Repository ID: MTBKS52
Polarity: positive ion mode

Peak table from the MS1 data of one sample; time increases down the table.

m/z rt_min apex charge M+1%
135.946 1.78 1.1e1 - -
348.070 1.79 1.3e1 - -
643.168 1.82 5.6e1 1 15
322.584 1.82 4.1e1 - -
130.050 1.82 3.9e1 - -
111.030 1.82 1.1e1 - -
643.179 1.83 5.4e1 - -
514.133 1.83 4.9e1 - -
360.141 1.84 1.1e1 - -
130.968 1.85 3.7e1 - -
229.156 1.88 4.6e1 - -
111.022 1.88 1.4e1 - -
289.975 1.89 5.5e1 - -
355.077 1.89 4.3e1 - -
119.049 1.89 3.6e1 - -
666.066 1.89 3.1e1 - -
205.117 1.89 1.5e1 - -
610.197 1.89 1.2e1 - -
616.154 1.89 1.2e1 - -
298.566 1.89 2.1e1 - -
184.091 1.89 1.0e1 - -
189.957 1.90 4.7e1 - -
407.995 1.90 4.5e1 - -
152.055 1.90 4.1e1 - -
217.953 1.90 3.7e1 - -
269.162 1.90 3.3e1 - -
290.977 1.90 2.1e1 - -
113.966 1.91 4.1e1 - -
247.128 1.92 2.0e1 - -
159.027 1.92 1.0e1 - -
170.047 1.93 3.5e1 - -
128.951 1.93 3.0e1 - -
142.053 1.94 2.4e1 - -
186.956 1.94 1.6e1 - -
219.051 1.94 1.2e1 - -
169.014 1.94 3.6e1 - -
202.956 1.94 1.0e1 - -
121.063 2.00 1.5e1 - -
247.136 2.00 2.5e1 - -
219.132 2.00 1.9e1 - -
671.193 2.01 1.1e1 - -
649.232 2.02 1.6e1 - -
288.205 2.05 2.0e1 - -
116.072 2.05 2.0e1 - -
133.109 2.06 4.4e1 - -
114.973 2.10 1.6e1 - -
139.018 2.10 1.0e1 - -
141.961 2.11 5.0e1 - -
100.507 2.11 1.1e1 - -
115.968 2.11 1.1e1 - -
128.953 2.12 3.4e1 - -
111.022 2.16 1.7e1 - -
141.961 2.20 5.3e1 - -
111.984 2.20 1.3e1 - -
115.963 2.20 1.0e1 - -
186.958 2.21 3.0e1 - -
143.962 2.24 1.1e1 - -
112.961 2.27 1.4e1 - -
203.144 2.28 3.7e1 - -
143.958 2.32 1.1e1 - -
117.935 2.37 1.5e1 - -
215.142 2.38 1.3e1 - -
169.050 2.45 3.1e1 - -
143.068 2.45 1.0e1 - -
171.028 2.52 2.1e1 - -
114.970 2.55 1.1e1 - -
131.050 2.55 4.8e1 - -
103.055 2.56 3.0e1 - -
115.966 2.58 1.1e1 - -
137.060 2.60 3.3e1 - -
379.162 2.60 2.2e1 - -
434.155 2.60 1.0e1 - -
344.077 2.60 1.5e1 - -
128.953 2.63 4.5e1 - -
200.141 2.65 1.1e1 - -
369.998 2.66 5.0e1 - -
155.034 2.66 2.4e1 - -
145.932 2.66 1.6e1 - -
217.106 2.66 2.6e1 - -
382.164 2.66 1.5e1 - -
165.054 2.67 1.4e1 - -
159.958 2.69 1.1e1 - -
111.019 2.70 2.4e1 - -
221.123 2.71 5.5e1 - -
319.035 2.71 2.6e1 - -
184.098 2.71 2.3e1 - -
308.094 2.71 2.3e1 - -
273.034 2.71 1.2e1 - -
128.950 2.74 4.6e1 - -
173.126 2.74 1.5e1 - -
319.143 2.75 1.0e1 - -
111.022 2.76 2.4e1 - -
114.969 2.76 1.6e1 - -
171.028 2.76 1.3e1 - -
404.139 2.77 2.5e1 - -
404.150 2.78 3.2e1 - -
112.957 2.78 1.3e1 - -
243.143 2.80 1.3e1 - -
111.984 2.81 1.0e1 - -
159.963 2.82 1.4e1 - -
130.970 2.86 4.6e1 - -
233.152 2.86 4.4e1 - -
186.959 2.86 2.9e1 - -
189.122 2.88 1.9e1 - -
114.969 2.88 1.0e1 - -
112.954 2.88 1.3e1 - -
231.173 2.90 2.5e1 - -
235.143 2.90 2.1e1 - -
111.984 2.94 2.0e1 - -
135.100 2.94 1.5e1 - -
130.969 2.97 4.7e1 - -
115.964 2.98 1.1e1 - -
128.952 3.02 5.1e1 - -
111.019 3.02 2.6e1 - -
261.135 3.03 1.9e1 - -
146.064 3.03 1.0e1 - -
112.019 3.04 1.0e1 - -
298.098 3.04 5.4e1 - -
229.156 3.09 3.5e1 - -
159.960 3.09 1.1e1 - -
145.936 3.10 1.5e1 - -
156.972 3.10 1.2e1 - -
139.026 3.14 1.0e1 - -
169.979 3.15 1.3e1 - -
114.968 3.15 1.2e1 - -
145.931 3.18 1.5e1 - -
111.986 3.19 1.7e1 - -
192.069 3.20 1.6e1 - -
159.090 3.20 1.6e1 - -
186.959 3.20 3.1e1 - -
110.022 3.21 1.3e1 - -
483.044 3.22 3.9e1 - -
443.029 3.22 1.7e1 - -
139.028 3.22 1.4e1 - -
112.965 3.22 1.1e1 - -
353.092 3.23 3.0e1 - -
307.171 3.25 5.1e1 - -
111.019 3.27 2.8e1 - -
112.014 3.27 1.1e1 - -
110.017 3.28 1.1e1 - -
154.993 3.29 1.2e1 - -
494.165 3.30 2.1e1 - -
112.019 3.31 1.0e1 - -
129.039 3.31 1.1e1 - -
117.935 3.32 1.0e1 - -
111.982 3.33 2.2e1 - -
169.054 3.33 1.2e1 - -
573.266 3.35 2.4e1 - -
114.970 3.35 1.1e1 - -
111.021 3.36 3.5e1 - -
130.967 3.38 5.5e1 - -
117.941 3.38 1.1e1 - -
552.238 3.40 1.1e1 - -
128.952 3.41 4.5e1 - -
145.929 3.42 1.3e1 - -
114.974 3.42 1.2e1 - -
130.969 3.45 4.9e1 - -
787.229 3.47 4.7e1 1 46
171.990 3.49 1.0e1 - -
583.160 3.50 1.5e1 - -
611.166 3.51 5.4e1 1 32
115.962 3.51 1.2e1 - -
110.019 3.51 1.2e1 - -
114.970 3.54 1.1e1 - -
145.936 3.55 1.3e1 - -
743.209 3.56 1.7e1 - -
139.023 3.57 1.3e1 - -
115.966 3.57 1.0e1 - -
438.189 3.58 4.7e1 - -
186.957 3.58 3.3e1 - -
634.057 3.60 3.7e1 - -
1183.292 3.60 2.9e1 - -
349.186 3.60 2.1e1 - -
598.143 3.60 1.0e1 - -
681.072 3.61 2.4e1 - -
338.549 3.61 2.3e1 - -
563.134 3.62 5.1e1 - -
693.073 3.62 3.1e1 - -
436.180 3.62 2.1e1 - -
145.933 3.63 1.4e1 - -
439.188 3.63 1.2e1 - -
159.964 3.64 1.1e1 - -
113.963 3.64 5.3e1 - -
391.101 3.64 1.4e1 - -
295.163 3.66 2.2e1 - -
112.960 3.66 1.4e1 - -
467.121 3.68 3.8e1 - -
293.119 3.68 1.9e1 - -
111.984 3.68 1.6e1 - -
359.232 3.70 1.0e1 - -
582.143 3.70 1.5e1 - -
621.208 3.70 1.3e1 - -
401.159 3.71 2.9e1 - -
111.981 3.71 1.7e1 - -
243.048 3.72 4.7e1 - -
420.245 3.75 1.5e1 - -
115.965 3.75 1.3e1 - -
145.932 3.76 1.2e1 - -
186.958 3.77 2.9e1 1 21
451.137 3.77 1.8e1 - -
